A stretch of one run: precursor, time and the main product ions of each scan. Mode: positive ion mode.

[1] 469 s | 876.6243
115.0747 61
125.0522 70
133.0837 100
141.1135 54
176.0937 61
221.1413 84
239.1492 63
245.0702 56
311.2976 61
408.1858 56
737.1075 56
858.5551 63
859.6262 79
860.6395 81

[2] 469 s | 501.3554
104.8961 8
109.0597 7
125.0938 12
177.0853 16
195.1320 8
227.1255 67
228.1286 26
243.1219 19
245.1350 100
246.1416 15
313.2706 89
314.2782 22
481.3546 19
483.3637 42

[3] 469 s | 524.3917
101.0570 18
258.2558 19
267.2710 18
286.2856 17
303.3212 19
315.2788 19
479.3927 32
484.3440 36
503.3164 19
507.3717 18
521.2081 81
521.3420 100
522.2141 26
522.3475 100

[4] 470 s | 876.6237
113.0575 93
128.9890 57
131.0736 57
221.1374 67
224.1663 57
262.1781 57
295.6898 57
391.8004 60
397.2409 79
495.3552 62
498.3687 57
844.4979 67
859.6372 100
873.5331 64

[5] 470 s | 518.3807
105.0328 22
125.0942 15
177.0890 21
227.1270 100
228.1291 31
243.1218 35
245.1367 57
313.2714 70
314.2731 38
481.3485 55
482.3503 19
483.3650 100
484.3635 39
485.3700 13

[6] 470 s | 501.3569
97.0993 8
125.0961 11
177.0863 12
227.1252 88
228.1287 11
239.2355 9
245.1358 60
313.2704 34
314.2745 13
481.3494 20
482.3509 9
483.3649 100
484.3699 38
485.3726 15

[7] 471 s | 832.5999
166.0957 40
177.1110 34
337.0987 44
353.2175 39
380.8979 40
405.2441 37
420.2314 39
433.2463 36
483.3600 50
523.3559 100
524.3574 70
815.6033 62
823.5527 36
829.5814 39

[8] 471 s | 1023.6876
521.3418 9
523.3575 100
524.3613 38
525.3650 11

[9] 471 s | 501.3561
125.0947 10
171.1006 9
177.0894 12
178.0900 8
189.1056 8
227.1250 65
228.1299 16
229.1293 8
245.1366 29
246.1378 15
313.2719 68
314.2759 10
483.3658 100
484.3680 43

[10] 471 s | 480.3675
141.1112 23
171.1010 38
172.1038 20
189.1083 70
226.2250 21
227.1261 54
228.1339 27
239.1416 22
239.2330 35
286.2688 19
379.0570 20
407.2304 19
435.3656 100
436.3654 31

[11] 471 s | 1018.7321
105.0286 5
171.0959 7
227.1268 14
245.1335 12
314.2797 10
483.3640 27
484.3700 10
501.3789 9
518.3984 14
519.4125 12
522.3452 6
523.3605 100
524.3641 9
1015.6497 8

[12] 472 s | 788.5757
133.0843 43
161.1205 19
177.1102 31
221.1342 24
309.2747 14
365.1295 35
397.2437 16
445.3081 15
457.7168 13
467.3630 13
727.5525 16
771.5851 100
772.5883 29
786.5322 20

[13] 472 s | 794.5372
109.0642 30
111.0415 30
133.0848 55
177.1003 30
227.1350 30
258.1505 31
312.8443 35
316.2576 30
337.1037 100
386.2428 36
455.2700 36
503.8296 33
791.5110 38
792.6280 34

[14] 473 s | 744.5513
117.0906 29
131.0816 27
133.0828 51
155.1788 29
175.1308 27
177.1089 41
221.1366 24
337.1020 100
338.1014 24
412.3620 24
469.3617 27
727.5551 58
728.5543 58
742.5535 21

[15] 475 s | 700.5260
105.0330 14
117.1032 11
163.0727 41
175.1373 11
177.1049 25
221.1344 16
250.1632 11
313.3062 19
337.1034 27
373.2497 11
377.1881 25
665.4636 12
683.5232 100
684.5314 40

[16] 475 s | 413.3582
105.0326 4
107.0824 6
133.0959 4
159.1125 4
177.0902 5
215.1751 4
395.3654 11
396.3683 5
411.3592 100

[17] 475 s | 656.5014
108.0860 15
133.0854 16
137.1341 16
155.0970 16
207.1194 18
265.1754 15
313.1655 17
337.1018 25
338.1068 26
340.9953 15
358.3334 18
639.5051 100
640.5063 28
654.4230 21

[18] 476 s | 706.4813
365.1333 100
366.1360 23

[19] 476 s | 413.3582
105.0322 5
149.0926 5
159.1174 4
163.1437 4
177.0890 7
395.3618 7
396.3731 4
411.3596 100

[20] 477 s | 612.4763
108.0513 9
133.0829 12
177.0915 31
177.1077 21
221.1347 13
269.1974 10
309.1845 12
313.3080 19
327.1996 18
337.1021 11
358.3319 9
371.2224 28
595.4764 100
596.4773 53

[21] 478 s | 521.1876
99.0742 82
166.0932 74
179.0926 62
224.0980 68
227.1740 65
246.1453 71
266.1691 59
283.1768 76
296.2270 59
340.2948 62
365.1300 68
483.3596 100
519.3648 94
519.4251 59

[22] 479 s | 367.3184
365.1342 100

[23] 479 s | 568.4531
105.0327 7
133.0832 7
177.1105 10
269.2856 12
313.3097 6
325.2626 7
327.1996 19
365.1408 9
437.3947 7
507.4359 8
508.4220 6
551.4496 100
552.4553 30
553.4480 8

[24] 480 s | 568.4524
133.0842 11
177.1087 14
221.1368 6
294.1740 6
297.2407 7
309.1835 8
313.1962 5
313.3054 11
327.1977 19
357.3356 9
365.1424 6
551.4490 100
552.4521 28
553.4537 8

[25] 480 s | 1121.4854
177.0873 100
377.1908 37
399.1717 51
411.3494 33
545.2351 48
599.2834 68
745.3397 80
746.3450 53
945.4267 39
999.4962 48
1000.4967 47
1117.5770 41
1118.5927 37
1119.5959 36

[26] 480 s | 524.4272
133.0847 20
143.1045 7
177.1060 18
211.1996 11
221.1372 9
283.1732 24
285.2708 7
313.3087 12
357.3291 9
507.4243 100
508.4248 42
509.4327 14
521.2170 29
522.2140 21

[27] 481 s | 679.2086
337.1029 40
338.1033 10
365.1338 100
366.1373 21

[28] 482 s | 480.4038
117.0883 7
133.0848 24
141.1143 7
165.0341 5
177.0893 28
209.1560 5
239.1486 15
240.1523 5
269.2151 8
283.1670 6
313.3051 13
419.3703 7
463.3962 100
464.3993 40

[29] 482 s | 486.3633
141.1100 43
171.1037 38
175.0111 43
222.1557 45
227.0511 43
246.1234 48
261.1202 38
270.8799 43
313.2691 100
387.8908 38
437.0579 38
453.3524 83
454.3526 42
465.2766 70

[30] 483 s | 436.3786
133.0843 25
142.9736 9
172.0908 8
195.1211 43
216.1809 10
221.1966 9
244.1951 8
251.0369 12
313.3051 19
314.3124 10
319.3020 9
419.3688 100
420.3716 45
421.3749 14

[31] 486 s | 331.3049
105.0325 32
106.0395 4
133.0808 5
141.1183 4
149.0578 100
150.0608 15
173.0937 6
277.1724 4
292.2028 5

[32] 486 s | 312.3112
105.0321 48
121.1020 17
149.0575 100
158.9911 17
159.1190 14
175.0215 14
183.0980 18
185.1077 17
195.8658 20
199.0619 19
245.0390 15
259.1703 17
268.2618 15
310.2998 21

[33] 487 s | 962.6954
115.1067 34
173.1577 44
231.1979 37
280.1659 40
287.1709 37
329.1643 37
337.1003 58
435.2264 50
459.3229 39
505.3412 100
844.1625 40
943.5813 39
945.6895 42
947.6959 44

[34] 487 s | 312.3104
105.0318 24
121.1020 11
149.0590 100
151.1094 10
169.0992 10
209.1169 10
219.0197 10
233.1519 11
242.2739 10
248.2049 10
261.0782 10
266.0651 11
276.2066 10
310.1343 10

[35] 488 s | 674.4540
97.1018 18
157.0822 15
213.1109 46
227.1252 36
228.1320 17
337.1074 22
365.1326 67
383.2030 80
401.2151 100
469.3491 23
470.3580 20
483.3654 43
639.4439 52
640.4449 26

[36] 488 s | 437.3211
95.0822 90
105.0367 71
121.0670 77
175.1504 81
215.1367 74
231.1314 77
239.1523 77
285.2235 74
361.1314 74
377.2706 77
416.2507 87
419.3229 77
421.2018 87
426.8392 100

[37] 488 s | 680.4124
337.1022 51
338.1073 10
365.1337 100
366.1361 33
367.1388 5
677.4235 5
678.4255 6

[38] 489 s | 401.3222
95.0826 42
105.0285 24
117.0673 24
131.0838 38
133.1003 38
141.0805 22
185.1375 26
208.1451 25
244.1901 27
285.2647 24
291.2648 100
365.1892 22
365.3248 25
399.3038 71

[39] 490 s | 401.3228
105.0694 15
107.0471 18
109.0995 16
135.0820 18
157.0971 18
197.1211 24
207.1395 16
242.0852 18
291.2677 100
365.3230 15
378.3063 16
381.3402 17
384.3186 19
399.3046 32

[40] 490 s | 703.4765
133.0834 6
365.1331 100
366.1343 12

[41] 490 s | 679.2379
283.2613 4
337.1018 47
338.1058 11
365.1332 100
366.1368 26
367.1387 5

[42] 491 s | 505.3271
93.0709 55
109.0683 52
177.1056 48
199.1307 100
207.0936 52
229.1167 52
243.1597 55
287.1810 55
309.2825 62
340.0415 60
365.1305 50
458.3760 55
502.2998 52
503.3252 81

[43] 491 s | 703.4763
163.0748 6
343.1496 4
365.1335 100
366.1346 18
700.4935 4
701.4994 5

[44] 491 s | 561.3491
119.0801 56
147.0507 54
149.1241 59
157.1165 59
159.1115 54
217.0498 54
231.0951 56
273.2014 80
326.2024 72
364.2627 56
423.2874 100
558.3931 64
559.3874 90
559.4810 56

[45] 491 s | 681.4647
133.0854 5
337.1016 44
338.1052 10
365.1333 100
366.1373 29
367.1384 9
672.9717 4

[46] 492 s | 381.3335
107.0842 59
109.0988 55
131.0826 44
133.0989 64
145.1001 100
146.1017 43
147.1147 54
159.1137 79
160.1174 40
161.1314 50
173.1307 73
233.2268 41
241.1931 41
247.2428 37

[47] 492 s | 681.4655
337.1010 64
338.1062 12
365.1329 100
366.1364 27

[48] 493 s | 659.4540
103.0715 35
133.0831 100
177.1115 60
226.0771 49
337.1042 35
365.1379 84
470.3663 51
637.4540 37
650.9590 61
651.4720 60
651.9739 43
653.4426 43
656.5989 42
657.3755 43

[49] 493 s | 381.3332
105.0693 45
106.0723 50
130.0762 43
131.0835 38
133.0983 58
143.0846 69
145.0997 100
147.1138 71
157.0975 55
159.1157 43
161.1327 49
199.1482 45
261.2574 42
287.2781 62

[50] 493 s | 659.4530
133.0845 100
164.0980 23
177.1104 67
225.0740 36
227.1290 22
309.2258 24
365.1341 83
451.3527 33
621.4679 25
625.4968 25
651.4658 51
651.9655 58
656.4680 32
657.4771 40

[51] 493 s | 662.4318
133.0843 21
177.1114 8
310.2790 9
337.1017 7
365.1310 17
611.3342 7
645.4960 8
650.9753 10
651.4794 8
652.4575 7
657.3625 8
659.4811 100
659.9805 80
660.4802 44

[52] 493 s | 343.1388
105.0317 25
106.0353 5
135.0445 5
163.0735 100
164.0765 15
323.2271 5
341.2625 7

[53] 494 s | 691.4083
95.0834 41
97.1000 42
209.0752 61
227.1224 100
365.1304 68
397.2202 72
398.2274 55
415.2285 48
482.3518 63
483.3633 62
484.3755 43
653.4622 60
654.4651 45
689.4818 70

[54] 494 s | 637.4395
97.1012 22
109.0995 32
133.0839 100
144.0764 22
177.1136 48
183.0900 24
317.7053 40
337.1028 48
502.8007 24
535.3821 23
628.9623 36
629.4557 33
634.4750 29
635.4435 59

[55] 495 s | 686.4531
227.1269 100
397.2190 58
413.2123 48
415.2301 48
416.2378 20
481.3454 19
482.3472 18
483.3622 29
484.3709 28
651.4329 21
653.4613 65
654.4693 25
669.4564 20
670.4620 18

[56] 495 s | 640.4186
133.0841 11
337.1028 8
377.2079 8
383.7473 13
433.3456 6
438.8760 6
485.3397 7
607.6675 7
628.9648 10
629.9597 16
631.6098 10
637.4664 100
637.9653 56
638.4666 19

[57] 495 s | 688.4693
125.0949 19
171.0994 13
189.1101 16
227.1250 94
228.1275 10
397.2197 77
398.2236 23
415.2305 100
416.2313 23
483.3649 54
484.3698 20
653.4593 83
654.4608 33
655.4666 10

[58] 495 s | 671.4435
125.0939 31
171.1000 18
227.1261 85
228.1288 13
245.1343 12
397.2204 89
398.2236 19
415.2290 100
416.2317 28
417.2350 12
483.3644 69
484.3720 20
653.4596 84
654.4614 60

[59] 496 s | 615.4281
117.0861 23
124.0770 36
133.0847 100
144.0749 38
177.1089 60
221.1363 36
333.1830 31
365.1269 26
378.1903 33
606.9391 83
607.4446 39
607.9446 28
609.4126 51
613.3418 26

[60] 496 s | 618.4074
133.0820 9
177.1071 15
337.1004 7
338.1063 9
421.2418 14
601.4716 7
606.9404 13
607.4387 10
607.9509 8
609.4211 12
609.9320 8
615.4503 90
615.9534 100
616.4547 49

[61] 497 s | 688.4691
97.0980 12
125.0963 25
227.1261 85
228.1294 13
397.2180 89
398.2239 23
415.2290 100
416.2301 24
483.3658 54
484.3700 31
653.4575 71
654.4665 34
671.4767 20
685.4498 13

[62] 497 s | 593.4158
133.0842 40
147.0411 11
168.1054 10
177.0862 13
177.1094 34
365.1458 14
377.2138 12
525.2982 13
584.9242 100
585.4304 39
585.9236 30
587.4068 15
587.9128 15
588.4020 10

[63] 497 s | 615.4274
133.0808 69
155.0946 48
203.0197 56
267.2241 46
321.1075 54
399.1796 48
453.3206 52
465.3878 59
584.9232 67
607.4346 100
612.3382 61
612.5051 67
613.4109 69
613.4563 52

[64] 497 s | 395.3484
105.0690 28
118.0713 29
133.1022 40
139.1437 27
145.0987 84
146.1035 44
159.1141 51
177.0878 43
195.1220 61
201.1572 37
244.0628 28
275.2684 100
283.2393 37
393.3446 33

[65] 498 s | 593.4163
133.0823 86
144.0787 26
177.1090 28
188.1289 32
283.1455 27
323.2860 24
449.3080 26
540.6343 27
584.9243 100
585.4279 88
585.9225 44
587.4041 49
591.3920 33
591.4414 34

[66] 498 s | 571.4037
133.0825 100
175.0944 37
177.1065 25
181.0521 32
261.1090 33
311.1853 40
317.7016 23
337.0966 34
562.9118 97
563.4150 96
563.9134 53
565.3835 40
565.8967 49
567.7788 23

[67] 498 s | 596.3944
102.0648 12
133.0854 17
177.1104 12
273.1784 12
353.2819 11
411.3582 15
412.3508 12
465.2762 14
584.9273 14
585.4248 29
587.4006 21
593.4423 100
593.9441 67
594.4376 29

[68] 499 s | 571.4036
102.0644 19
120.0758 15
177.1082 20
181.0458 32
199.0598 20
365.1283 14
377.2069 15
423.3673 16
554.4400 18
562.9079 100
563.4182 56
563.9131 59
565.3948 49
565.8902 16

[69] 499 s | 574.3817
133.0827 20
177.1127 15
208.1364 9
221.1374 14
365.1333 15
436.7695 13
554.4371 10
562.9165 35
563.4122 26
563.9188 13
565.9074 10
571.4285 83
571.9268 100
572.4265 42

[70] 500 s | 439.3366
105.0685 32
109.0978 50
121.0617 22
121.0999 70
123.1151 47
135.0760 50
135.1149 37
137.1282 30
145.0995 34
149.0934 100
151.1093 27
175.1030 27
233.1566 41
421.3468 29

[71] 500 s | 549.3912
133.0843 15
171.0990 13
177.1113 13
227.1285 16
245.1370 15
263.1650 12
337.0966 11
512.3953 13
540.9012 100
541.4036 42
541.9022 16
543.3844 24
543.8803 30
547.4311 16

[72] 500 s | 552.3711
133.0836 13
144.0739 16
181.0489 19
199.0591 15
406.7448 13
539.4944 13
540.9011 43
541.4023 67
541.9072 17
543.3695 48
543.8806 23
549.4143 100
549.9125 95
550.4174 53

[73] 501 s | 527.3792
113.0533 7
124.0802 8
133.0845 24
177.1080 8
342.3403 7
377.2098 8
384.2388 8
511.3922 16
518.8860 100
519.3878 62
519.8909 29
520.3917 9
521.3618 63
521.8659 11

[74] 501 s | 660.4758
125.0944 36
171.1016 19
227.1257 39
245.1322 22
369.2249 70
387.2357 67
388.2420 47
455.3709 33
456.3738 25
483.3637 63
484.3656 28
625.4661 100
626.4694 63
643.4774 31

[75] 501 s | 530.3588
377.2185 12
384.7347 15
511.3929 14
518.8875 100
519.3935 56
519.8867 29
520.3896 21
521.3686 25
521.8667 27
522.3693 13
525.2796 23
527.3998 75
527.9031 89
528.4008 38

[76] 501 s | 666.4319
109.1181 28
121.0954 26
133.0854 23
174.1336 26
221.1669 31
239.2322 29
248.1172 24
277.1274 34
294.1293 40
323.2574 24
406.2561 51
485.3612 27
599.4238 100
664.4786 31

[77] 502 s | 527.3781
133.0826 17
255.1665 12
336.7500 15
384.2274 13
393.7508 11
395.2260 14
493.3905 19
494.3999 14
518.8859 100
519.3904 65
519.8912 25
521.3645 31
521.8701 25
525.3489 11

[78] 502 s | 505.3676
133.0837 10
342.3405 10
362.2229 11
370.7363 19
377.2131 8
431.9106 7
488.3733 10
496.8753 100
497.3749 60
497.8748 44
498.3785 17
499.3534 20
499.8526 26
503.3939 9

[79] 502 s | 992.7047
133.0863 100
171.1114 47
175.1320 49
215.1851 60
342.9808 43
379.3240 43
538.4962 49
547.3907 53
574.3782 47
732.4565 47
859.6653 45
975.7142 68
977.7264 51
989.7262 55

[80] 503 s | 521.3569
109.0995 93
133.0831 96
173.1564 89
189.1544 96
203.1670 85
209.1185 85
209.1847 100
211.1186 85
306.0941 100
337.1003 89
379.1923 93
384.7215 81
395.2277 81
518.8177 85

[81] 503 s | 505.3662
133.0840 20
243.1425 12
254.1442 7
341.3387 9
362.2278 9
370.7344 12
373.2063 15
377.2109 8
496.8721 100
497.3745 63
497.8774 22
498.3719 12
499.3515 45
499.8497 21

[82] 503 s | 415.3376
93.0690 73
105.0346 100
123.1165 73
137.1247 73
163.1112 76
177.0890 94
183.1007 76
233.0760 76
251.0823 91
289.2162 91
379.3354 85
397.3415 85
401.2145 91
413.1798 91

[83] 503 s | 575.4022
98.9337 52
110.0673 48
144.0763 48
168.0099 54
182.0503 54
199.0646 50
200.0591 59
227.1995 63
261.1088 50
337.1026 100
365.1300 70
538.0117 63
540.4863 52
573.4433 98

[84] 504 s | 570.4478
109.0638 30
125.0594 15
137.0549 14
153.0529 13
181.0468 48
182.0517 12
199.0580 100
211.1301 22
227.1330 14
311.1836 43
312.1866 25
441.3175 13
537.4109 12
570.4492 15

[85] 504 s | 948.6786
123.0746 26
134.0988 29
309.1823 45
309.2990 40
328.2523 30
341.3258 40
365.1331 47
440.2178 27
931.6898 100
932.7018 28
935.7072 28
945.6899 30
945.7296 33
946.6523 28

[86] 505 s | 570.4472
109.0633 9
125.0588 7
137.0555 7
181.0479 22
182.0517 7
199.0576 100
211.1321 16
226.9491 11
311.1837 19
312.1881 16
423.3080 14
553.4408 10
554.4360 7
555.4486 6

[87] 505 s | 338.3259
95.0874 14
111.1153 20
121.0997 15
125.1328 13
128.1057 14
142.1200 20
212.1968 15
226.2149 14
268.2606 14
282.2740 17
303.3033 46
304.3017 25
321.3116 100
322.3158 21

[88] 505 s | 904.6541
133.0867 49
171.1192 39
181.0832 41
207.0650 43
249.1643 39
342.3367 54
385.3651 69
414.1967 38
441.2739 48
473.4242 41
632.8593 41
887.6599 46
888.6733 100
901.6294 48

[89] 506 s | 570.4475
107.0471 12
109.0617 30
153.0512 12
181.0481 49
195.1364 8
199.0575 100
200.0624 11
205.1100 8
211.1285 11
311.1807 54
312.1862 20
423.3138 11
528.4899 8
553.4351 13

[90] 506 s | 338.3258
125.0922 26
125.1313 14
135.1161 18
139.1145 16
156.1354 15
205.1868 19
212.1996 15
223.2028 14
251.2347 15
254.2396 26
303.3027 35
321.3129 100
322.3192 32
323.3217 23

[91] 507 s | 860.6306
133.0838 69
173.1547 27
179.1301 28
181.1233 31
183.2056 26
269.1091 24
353.2157 25
365.1309 42
544.3389 25
843.6384 100
844.6445 49
845.6343 49
858.1688 36
858.5871 29

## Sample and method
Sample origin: Homo sapiens
Mass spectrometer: maXis
Material: skin swab
Data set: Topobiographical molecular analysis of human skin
